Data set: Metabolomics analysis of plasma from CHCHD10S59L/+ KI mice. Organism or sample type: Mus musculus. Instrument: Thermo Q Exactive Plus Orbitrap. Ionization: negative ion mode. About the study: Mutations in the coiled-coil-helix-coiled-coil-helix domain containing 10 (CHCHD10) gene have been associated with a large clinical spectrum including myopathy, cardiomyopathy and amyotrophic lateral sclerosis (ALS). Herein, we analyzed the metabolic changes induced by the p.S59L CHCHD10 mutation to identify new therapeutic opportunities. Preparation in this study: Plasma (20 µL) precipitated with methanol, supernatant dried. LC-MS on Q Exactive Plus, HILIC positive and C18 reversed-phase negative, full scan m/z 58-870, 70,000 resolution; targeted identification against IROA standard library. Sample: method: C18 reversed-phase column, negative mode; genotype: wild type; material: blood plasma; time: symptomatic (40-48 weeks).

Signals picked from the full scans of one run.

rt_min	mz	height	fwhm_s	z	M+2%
7.31	203.092	2.5e5	5	-	-
7.31	180.033	1.2e6	7	1	4
7.36	118.926	2.9e5	5	-	-
7.36	261.851	2.0e5	88	-	-
7.38	217.017	6.6e5	5	1	5
7.39	114.933	5.3e5	154	-	-
7.39	352.854	2.5e5	80	-	-
7.39	275.994	2.4e5	4	-	-
7.40	199.058	3.8e5	3	1	-
7.41	201.889	2.1e5	10	-	-
7.42	90.932	2.1e5	88	-	-
7.43	220.119	2.5e5	6	-	-
7.44	211.918	2.4e5	59	-	-
7.44	118.926	2.7e5	3	-	-
7.46	332.126	3.2e5	3	1	-
7.47	119.034	4.4e5	24	1	-
7.47	252.979	2.7e5	6	1	-
7.47	317.092	2.0e5	7	-	-
7.48	170.081	1.0e6	4	1	-
7.48	271.203	2.6e5	3	1	-
7.49	118.926	2.8e5	3	-	-
7.50	246.992	4.7e5	7	-	-
7.54	181.047	5.2e5	24	1	-
7.54	202.018	3.1e5	6	-	-
7.54	118.926	2.8e5	3	-	-
7.54	107.049	5.9e5	4	1	-
7.55	243.135	8.8e5	3	1	-
7.55	151.039	4.1e5	4	1	-
7.55	203.056	2.0e5	21	-	-
7.57	130.086	2.1e5	4	-	-
7.58	316.141	4.8e5	5	1	-
7.61	118.926	2.7e5	4	-	-
7.61	144.923	9.4e5	47	-	-
7.61	331.140	2.8e5	6	1	-
7.62	328.990	3.1e5	4	1	60
7.63	200.986	2.7e5	7	-	-
7.63	146.938	2.0e5	86	-	-
7.64	315.157	2.6e5	4	1	-
7.65	118.926	2.8e5	2	-	-
7.65	208.065	2.7e5	5	1	-
7.65	121.028	3.1e5	38	-	-
7.68	295.140	3.6e5	4	1	-
7.69	118.926	2.8e5	2	-	-
7.70	235.072	7.3e5	4	1	-
7.70	216.124	2.6e5	3	-	-
7.73	118.926	2.8e5	4	-	-
7.73	155.070	3.8e5	4	1	-
7.74	186.113	4.2e5	18	-	-
7.74	165.019	2.8e5	46	-	-
7.75	188.092	7.6e5	4	1	-
7.75	327.073	2.7e5	4	1	-
7.76	260.054	5.5e5	4	1	-
7.78	118.926	2.8e5	2	-	-
7.78	244.119	9.4e5	7	1	-
7.78	230.997	5.0e5	7	1	-
7.79	226.108	2.5e5	3	-	-
7.80	118.926	3.2e5	1	-	-
7.81	256.119	2.1e5	5	1	-
7.81	134.864	2.7e5	75	-	-
7.82	118.926	2.9e5	2	-	-
7.84	93.033	3.0e5	2	-	-
7.84	326.123	5.8e5	3	1	-
7.84	240.124	2.4e5	4	-	-
7.85	261.008	2.6e5	5	1	-
7.85	233.103	2.3e5	10	-	-
7.86	412.175	6.0e5	3	1	-
7.86	158.978	2.8e5	47	-	-
7.86	93.033	5.0e5	2	-	-
7.87	331.133	2.5e5	3	-	-
7.89	329.209	2.9e5	4	1	-
7.89	173.990	3.5e5	9	-	-
7.90	226.070	2.4e5	3	1	-
7.90	93.033	5.5e5	2	1	-
7.91	114.933	5.7e5	4	-	-
7.92	250.072	3.7e5	4	1	-
7.92	118.926	2.9e5	2	-	-
7.92	368.973	2.6e5	6	-	-
7.92	290.035	9.1e5	4	1	7
7.92	93.033	5.8e5	1	-	-
7.92	114.933	5.4e5	11	-	-
7.92	302.950	2.6e5	7	-	-
7.93	240.979	6.9e5	9	-	-
7.93	226.108	4.2e5	3	1	-
7.94	135.044	3.8e5	2	-	-
7.95	474.212	3.9e5	5	-	-
7.96	442.185	3.2e5	5	1	-
7.96	93.033	4.7e5	2	-	-
7.97	309.107	7.9e5	3	1	-
7.97	203.092	3.9e5	9	-	-
7.98	213.077	2.0e5	14	-	-
7.98	351.070	2.3e5	4	-	-
7.99	118.926	3.0e5	5	-	-
8.00	260.151	2.7e5	3	1	-
8.02	185.081	4.1e5	9	1	-
8.03	498.229	1.2e6	3	1	3
8.03	190.050	8.6e5	3	1	-
8.03	179.071	2.3e5	3	-	-
8.03	135.081	3.4e5	3	-	-
8.04	117.918	3.5e5	13	-	-
8.04	188.092	3.4e5	4	-	-
8.04	233.103	3.7e5	6	-	-
8.06	287.162	7.1e5	3	1	-
8.06	117.918	3.0e5	2	-	-
8.07	404.256	9.2e5	4	1	-
8.08	282.141	3.3e5	6	-	-
8.08	79.956	2.9e5	3	-	-
8.08	276.157	1.3e6	5	1	-
8.08	280.144	1.0e6	5	-	-
8.08	223.181	6.8e5	65	-	-
8.08	326.123	6.4e5	3	1	-
8.08	266.128	2.7e5	5	-	-
8.09	240.124	3.7e5	4	1	-
8.10	87.007	4.7e5	1	-	-
8.10	118.926	3.1e5	6	-	-
8.10	187.051	2.3e5	4	-	-
8.10	354.179	2.0e5	3	-	-
8.10	61.987	3.2e5	13	-	-
8.10	457.177	2.6e5	4	1	-
8.10	233.043	2.4e5	4	1	-
8.11	165.055	1.2e6	3	1	-
8.11	444.201	3.9e5	3	1	-
8.11	149.024	3.3e5	6	-	-
8.12	226.069	4.5e5	4	1	-
8.13	231.077	5.0e5	4	-	-
8.13	378.168	8.3e5	5	1	-
8.14	341.961	4.1e5	9	-	-
8.14	446.995	3.7e5	6	-	-
8.14	117.918	3.4e5	6	-	-
8.14	255.099	5.3e5	3	1	-
8.15	214.006	4.6e5	9	-	-
8.15	347.978	3.5e5	10	-	-
8.15	132.044	2.3e5	7	-	-
8.15	79.956	5.3e5	6	-	-
8.15	210.994	3.5e5	10	-	-
8.15	213.001	3.2e5	7	-	-
8.16	249.088	4.4e5	4	1	-
8.17	215.092	2.2e5	11	1	-
8.17	269.961	2.8e5	8	-	-
8.18	260.151	2.0e5	3	-	-
8.19	79.956	4.4e5	3	-	-
8.19	361.118	2.2e5	4	-	-
8.20	146.960	3.9e5	72	-	-
8.20	118.926	3.2e5	3	-	-
8.20	213.001	2.2e5	3	-	-
8.22	216.124	9.5e5	5	1	-
8.23	339.166	3.7e5	3	1	-
8.23	118.926	2.9e5	3	-	-
8.23	255.088	5.5e5	5	1	-
8.25	228.124	2.2e5	4	1	-
8.26	261.008	4.4e5	6	1	-
8.26	295.130	1.9e5	3	1	-
8.27	163.039	3.7e5	4	-	-
8.28	118.926	3.1e5	4	-	-
8.28	214.108	3.2e5	4	-	-
8.28	361.106	2.9e5	3	1	-
8.29	174.055	9.5e5	3	1	-
8.29	500.245	2.0e5	3	1	-
8.31	257.151	3.3e5	3	1	-
8.31	137.023	3.4e5	19	-	-
8.31	710.817	5.2e5	3	2	-
8.31	258.135	2.7e5	4	1	-
8.32	114.933	5.6e5	6	-	-
8.32	117.918	3.6e5	11	-	-
8.34	118.926	3.2e5	1	-	-
8.34	240.135	5.5e5	4	-	-
8.36	377.095	8.4e5	4	1	-
8.36	247.028	3.3e5	5	-	-
8.36	299.078	2.2e5	3	1	34
8.36	242.117	2.1e5	3	-	-
8.37	198.113	1.2e6	3	1	-
8.37	371.078	2.4e5	3	1	-
8.37	130.086	2.2e5	4	-	-
8.37	240.085	2.0e5	4	-	-
8.37	385.102	3.5e5	3	1	-
8.39	165.055	5.0e5	4	1	-
8.39	660.293	2.3e5	3	2	-
8.39	192.066	2.2e5	4	-	-
8.40	167.032	2.9e5	89	-	-
8.41	129.055	8.0e5	7	-	-
8.42	118.926	3.4e5	4	-	-
8.42	365.139	2.8e5	4	1	-
8.42	233.043	2.4e5	3	-	-
8.42	157.011	2.7e5	43	-	-
8.43	283.083	5.5e5	4	1	-
8.43	347.129	3.1e5	4	1	-
8.44	163.039	5.5e5	4	1	-
8.44	119.049	2.1e5	4	-	-
8.45	138.019	1.2e6	4	1	-
8.45	829.846	5.0e5	3	2	-
8.45	102.956	4.0e5	87	-	-
8.46	418.106	2.8e5	4	1	-
8.46	134.874	1.9e5	13	-	-
8.46	258.135	2.6e5	4	1	-
8.47	398.169	7.2e5	9	-	-
8.48	215.092	3.8e5	6	-	-
8.48	215.103	2.6e5	5	-	-
8.49	158.978	3.4e5	41	-	-
8.49	113.988	2.3e5	78	-	-
8.49	215.002	2.0e5	5	-	-
8.50	203.092	6.3e5	8	1	-
8.50	61.987	3.2e5	24	-	-
8.51	144.923	1.1e6	54	-	-
8.52	310.932	2.3e5	27	-	-
8.52	260.054	3.3e5	3	1	-
8.53	164.926	3.4e5	87	-	-
8.54	245.013	2.5e5	5	1	-
8.55	240.085	1.1e6	3	1	-
8.55	130.086	1.1e6	4	1	-
8.55	219.030	2.3e5	6	-	-
8.55	426.190	3.4e5	3	1	-
8.55	173.925	2.2e5	88	-	-
8.56	160.976	2.7e5	41	-	-
8.56	190.928	2.6e5	89	-	-
8.57	180.972	3.2e5	28	-	-
8.57	248.961	3.2e5	25	-	-
8.57	182.082	2.9e5	4	-	-
8.57	240.051	3.6e5	4	-	-
8.57	177.956	2.6e5	88	-	-
8.57	372.193	2.5e5	3	1	-
8.58	187.097	5.2e5	4	1	-
8.58	242.104	2.1e5	5	-	-
8.58	242.944	7.1e5	55	1	-
8.58	283.130	4.3e5	4	1	-
8.58	383.193	2.5e5	4	1	-
8.58	240.124	1.9e5	3	-	-
8.60	768.330	3.3e5	5	2	-
8.60	429.083	2.0e5	2	-	-
8.60	258.146	2.0e5	2	-	-
8.61	315.042	2.7e5	1	-	-
8.61	272.054	2.5e5	2	-	-
8.61	384.059	3.9e5	1	-	-
8.61	288.146	2.5e5	2	-	-
8.62	323.092	1.9e5	2	-	-
8.63	604.320	7.1e5	3	-	-
8.63	226.108	6.8e5	3	-	-
8.63	168.102	1.2e6	4	-	-
8.63	598.303	9.7e5	3	1	-
8.63	246.069	9.3e5	5	-	-
8.63	411.191	7.0e5	3	-	-
8.63	117.018	3.7e5	5	-	-
8.63	185.912	3.5e5	1	-	-
8.63	143.126	3.3e5	1	-	-
8.63	285.219	2.3e5	3	-	-
8.63	58.003	2.2e5	1	-	-
8.63	343.224	2.1e5	3	-	-
8.64	472.152	1.0e6	3	-	-
8.64	659.273	9.4e5	3	-	-
8.64	61.987	9.3e5	4	-	-
8.64	800.389	7.4e5	2	1	-
8.64	217.072	5.2e5	6	-	-
8.64	475.329	4.8e5	3	-	-
8.64	399.118	4.3e5	4	-	-
8.64	186.444	3.6e5	4	-	-
8.64	323.976	3.2e5	5	-	-
8.64	58.004	3.1e5	3	-	-
8.64	807.406	2.9e5	1	-	-
8.64	110.975	2.8e5	4	-	-
8.64	317.057	2.3e5	5	-	-
8.64	435.148	2.1e5	2	-	-
8.64	613.267	9.3e5	3	1	-
8.64	457.160	5.5e5	3	-	-
8.64	458.191	4.6e5	4	-	-
8.64	118.926	4.5e5	9	-	-
8.64	232.119	3.0e5	4	-	-
8.64	165.055	1.1e6	9	-	-
8.64	270.075	9.0e5	5	-	-
8.64	96.959	7.6e5	17	-	-
8.64	302.034	5.2e5	3	-	-
8.64	326.032	3.9e5	4	-	-
8.64	186.314	3.8e5	4	-	-
8.64	475.160	3.7e5	3	-	-
8.64	97.065	2.8e5	3	-	-
8.64	315.157	2.7e5	4	-	-
8.64	135.894	2.6e5	3	-	-
8.65	75.007	9.8e5	41	-	-
8.65	518.157	8.5e5	4	1	-
8.65	169.086	8.5e5	3	-	-
8.65	119.034	6.9e5	13	-	-
8.65	136.891	6.9e5	3	-	-
8.65	321.978	5.7e5	5	-	-
8.65	391.188	5.3e5	3	-	-
8.65	319.981	4.6e5	5	-	-
8.65	123.080	4.5e5	3	-	-
8.65	666.291	4.2e5	3	-	-
8.65	441.210	3.4e5	3	-	-
8.65	508.129	3.0e5	1	-	-
8.65	276.083	2.9e5	3	-	-
8.65	413.170	2.9e5	4	-	-
8.65	185.785	2.2e5	3	-	-
8.65	288.038	5.7e5	4	-	-
8.65	307.010	5.4e5	3	-	-
8.65	616.276	5.0e5	3	-	-
8.65	160.040	4.0e5	4	-	-
8.65	453.176	4.0e5	4	-	-
8.65	473.158	4.0e5	3	-	-
8.65	345.110	3.9e5	3	-	-
8.65	672.308	3.8e5	2	-	-
8.65	185.912	3.1e5	3	-	-
8.65	165.019	2.7e5	3	-	-
8.65	118.932	2.0e5	4	-	-
8.66	331.036	1.2e6	6	-	-
8.66	284.045	1.0e6	3	-	-
8.66	114.933	8.9e5	24	-	-
8.66	205.069	7.3e5	5	-	-
8.66	363.063	6.7e5	4	-	-
8.66	525.175	5.1e5	2	-	-
8.66	531.192	4.3e5	5	-	-
8.66	479.178	3.9e5	3	-	-
8.66	245.075	3.4e5	4	-	-
8.66	271.092	3.3e5	4	-	-
8.66	334.045	3.3e5	2	-	-
8.66	312.060	2.9e5	5	-	-
8.66	269.024	2.3e5	3	-	-
8.66	504.179	3.4e5	4	-	-
8.66	242.997	3.4e5	4	-	-
8.67	180.066	5.5e5	3	-	-
8.67	101.023	3.7e5	66	-	-
8.67	604.445	2.1e5	2	-	-
8.67	129.018	3.7e5	3	-	-
8.67	272.054	3.1e5	2	-	-
8.67	111.019	2.9e5	15	-	-
8.67	488.227	2.8e5	5	-	-
8.67	171.946	2.2e5	2	-	-
8.67	215.092	2.1e5	2	-	-
8.68	258.992	6.0e5	6	-	-
8.68	209.045	3.4e5	2	-	-
8.68	298.128	2.6e5	6	-	-
8.68	274.130	2.3e5	2	-	-
8.68	203.092	2.1e5	7	-	-
8.68	132.867	4.8e5	42	-	-
8.68	186.177	2.2e5	2	-	-
8.68	349.047	2.1e5	2	-	-
8.68	270.067	8.6e5	6	-	-
8.68	384.059	3.9e5	4	-	-
8.68	246.038	3.9e5	2	-	-
8.69	275.024	6.2e5	4	-	-
8.69	390.076	4.3e5	6	-	-
8.69	315.042	3.6e5	3	-	-
8.69	399.024	2.0e5	2	-	-
8.70	103.039	2.4e5	57	-	-
8.70	276.091	6.6e5	4	1	-
8.70	253.029	2.9e5	4	-	-
8.70	612.188	2.4e5	4	-	-
8.71	167.032	3.0e5	61	-	-
8.71	172.039	2.1e5	4	-	-
8.71	227.092	5.0e5	7	-	-
8.71	118.926	4.1e5	2	-	-
8.72	601.197	1.2e6	3	2	-
8.72	153.055	2.1e5	4	-	-
8.72	275.104	2.0e5	4	-	-
8.72	168.835	2.0e5	10	-	-
8.73	132.922	6.1e5	92	-	-
8.73	102.956	4.1e5	7	-	-
8.73	137.023	2.2e5	11	-	-
8.73	260.151	2.1e5	5	-	-
8.74	224.106	8.2e5	4	-	-
8.74	239.903	2.6e5	11	-	-
8.74	249.154	2.3e5	5	-	-
8.74	198.936	2.2e5	19	-	-
8.74	238.122	1.2e6	5	1	32
8.74	87.007	5.4e5	51	-	-
8.74	118.926	3.5e5	2	-	-
8.74	134.864	2.8e5	22	-	-
8.74	226.103	2.6e5	4	-	-
8.74	220.061	2.6e5	3	-	-
8.74	138.019	2.3e5	5	-	-
8.75	302.071	7.4e5	5	-	-
8.75	211.918	3.5e5	6	-	-
8.75	298.128	2.7e5	3	-	-
8.75	170.833	2.5e5	13	-	-
8.75	114.933	6.7e5	7	-	-
8.75	117.918	6.0e5	5	-	-
8.76	172.097	1.1e6	4	1	-
8.76	103.919	6.9e5	7	-	-
8.76	333.120	3.8e5	4	1	-
8.76	170.118	3.3e5	4	-	-
8.76	117.918	6.3e5	8	-	-
8.76	177.956	2.9e5	60	-	-
8.77	145.050	1.2e6	96	-	-
8.77	118.926	3.8e5	4	-	-
8.77	225.897	2.8e5	10	-	-
8.77	100.932	2.2e5	2	-	-
8.78	300.157	1.0e6	8	1	4
8.78	132.048	4.3e5	11	-	-
8.78	287.114	2.8e5	4	1	-
8.78	343.224	4.1e5	4	1	-
8.78	180.015	3.6e5	11	-	-
8.79	327.002	2.4e5	6	-	-
8.79	454.239	2.2e5	3	1	-
8.79	231.087	2.0e5	8	-	-
8.79	494.178	2.3e5	3	-	-
8.79	314.107	2.3e5	3	-	-
8.80	266.995	6.5e5	5	-	-
8.80	314.173	6.2e5	8	-	-
8.80	187.014	3.2e5	6	-	-
8.80	228.981	2.9e5	6	-	-
8.80	306.005	2.2e5	6	-	-
8.81	259.014	6.3e5	6	1	-
8.81	120.044	4.3e5	4	1	-
8.81	281.101	3.8e5	5	1	-
